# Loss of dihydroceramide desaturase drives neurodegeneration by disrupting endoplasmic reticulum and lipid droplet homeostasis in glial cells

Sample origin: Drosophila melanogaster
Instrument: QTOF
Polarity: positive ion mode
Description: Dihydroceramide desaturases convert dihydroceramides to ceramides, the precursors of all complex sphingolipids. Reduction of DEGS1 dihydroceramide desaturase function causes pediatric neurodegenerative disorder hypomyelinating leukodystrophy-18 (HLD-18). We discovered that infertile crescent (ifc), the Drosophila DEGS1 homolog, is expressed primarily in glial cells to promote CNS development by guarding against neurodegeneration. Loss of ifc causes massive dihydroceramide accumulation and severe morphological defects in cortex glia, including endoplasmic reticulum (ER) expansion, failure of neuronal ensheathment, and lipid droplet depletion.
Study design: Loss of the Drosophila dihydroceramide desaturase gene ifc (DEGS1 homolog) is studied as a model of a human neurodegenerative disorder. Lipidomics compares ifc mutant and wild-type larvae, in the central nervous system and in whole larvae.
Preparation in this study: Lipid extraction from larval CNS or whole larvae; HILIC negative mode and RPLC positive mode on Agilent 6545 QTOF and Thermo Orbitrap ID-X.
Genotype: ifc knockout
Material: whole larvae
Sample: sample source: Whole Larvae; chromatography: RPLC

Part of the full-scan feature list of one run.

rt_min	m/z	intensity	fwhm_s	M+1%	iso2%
15.96	942.525	2.4e3	3	53	-
15.96	874.487	2.2e3	11	53	-
15.96	855.487	1.7e3	3	-	-
15.96	958.499	1.5e3	4	-	-
15.97	952.481	2.1e3	12	-	-
15.97	868.511	1.5e3	4	-	-
15.97	1135.285	1.5e3	2	126	-
15.97	884.494	1.3e3	3	-	-
15.98	861.655	3.7e3	11	53	-
15.98	816.505	2.9e3	9	-	-
15.98	852.503	2.5e3	10	-	-
15.98	1124.293	1.4e3	4	157	-
15.98	1490.568	2.9e3	7	106	-
15.98	1150.291	2.8e3	8	-	-
15.98	1188.797	2.3e3	9	-	-
15.98	763.025	2.1e3	9	-	-
15.98	542.442	1.9e3	5	-	-
15.98	1185.287	1.2e3	9	-	-
15.99	1472.067	4.1e3	6	82	-
15.99	776.589	2.0e3	11	-	-
15.99	1150.792	1.6e3	8	158	-
16.00	930.499	3.4e3	10	47	-
16.00	1502.059	2.7e3	7	68	-
16.00	1111.321	2.4e3	6	-	-
16.00	1494.056	2.4e3	7	116	62
16.00	1219.783	1.4e3	8	-	-
16.00	777.535	1.3e3	3	126	-
16.01	745.050	4.6e3	7	-	-
16.01	751.529	4.4e3	7	-	-
16.01	1110.821	4.3e3	7	-	-
16.01	1516.059	2.4e3	7	-	-
16.01	1554.569	2.0e3	8	-	-
16.01	1152.299	1.7e3	9	72	-
16.01	1129.299	1.7e3	7	-	-
16.01	1520.074	1.6e3	8	-	-
16.01	1494.569	1.5e3	6	191	-
16.02	1122.316	5.6e3	8	-	-
16.02	1117.300	2.3e3	7	111	-
16.02	785.521	2.2e3	7	-	-
16.02	1128.296	2.1e3	7	117	-
16.02	1516.563	1.9e3	7	133	-
16.03	1475.086	8.1e3	6	182	-
16.03	385.754	2.3e3	8	-	-
16.03	1528.568	1.4e3	6	167	-
16.03	1483.070	1.3e3	7	169	-
16.03	1109.317	8.0e3	6	125	-
16.03	752.030	4.4e3	7	-	-
16.03	1151.796	2.6e3	8	-	-
16.03	1155.808	2.0e3	8	-	-
16.03	1149.289	1.8e3	9	-	-
16.03	100.076	1.4e3	6	-	-
16.03	1219.279	1.3e3	8	-	-
16.04	1117.802	3.3e3	7	78	-
16.04	1143.306	2.9e3	8	176	-
16.04	1515.563	2.1e3	7	-	-
16.04	1518.069	2.0e3	6	-	-
16.04	1554.067	1.8e3	8	124	-
16.04	833.672	1.4e3	4	-	-
16.04	125.000	1.2e3	8	-	-
16.05	1520.577	2.4e3	7	107	-
16.05	800.528	2.2e3	11	69	-
16.05	817.510	1.6e3	10	-	-
16.06	1154.303	3.2e3	8	146	-
16.06	1488.590	2.8e3	8	185	-
16.06	1118.806	1.3e3	6	-	-
16.06	884.495	1.3e3	4	-	-
16.07	1149.791	2.6e3	8	-	-
16.07	786.023	2.2e3	8	-	-
16.07	1162.796	2.2e3	9	113	-
16.07	1180.783	2.0e3	7	-	-
16.07	1188.294	1.8e3	9	-	-
16.07	139.123	1.7e3	8	-	-
16.07	705.524	1.6e3	6	-	-
16.07	788.531	1.5e3	3	-	-
16.08	853.508	2.3e3	9	41	-
16.08	1185.791	1.8e3	8	-	-
16.08	649.528	1.8e3	7	46	-
16.08	724.490	1.5e3	4	-	-
16.08	1122.820	2.6e3	9	-	-
16.08	304.300	1.4e3	6	-	-
16.09	681.578	1.9e3	17	-	-
16.09	1499.090	1.7e3	3	165	-
16.09	1489.595	1.7e3	2	-	-
16.09	942.525	1.5e3	3	-	-
16.09	118.123	1.5e3	3	-	-
16.09	368.426	1.4e3	5	-	-
16.10	1133.317	7.5e3	4	111	-
16.10	1123.325	1.6e3	3	-	-
16.10	296.258	1.5e3	5	-	-
16.10	176.971	1.4e3	6	-	-
16.11	991.814	6.4e3	3	69	29
16.11	575.389	2.2e3	3	-	-
16.11	586.540	2.0e3	3	-	-
16.11	274.274	1.9e3	5	-	-
16.11	403.233	1.7e3	5	-	-
16.11	271.227	1.4e3	2	-	-
16.11	97.076	1.4e3	3	-	-
16.11	545.418	1.3e3	2	-	-
16.12	485.420	4.3e3	5	42	-
16.12	866.528	2.7e3	5	-	-
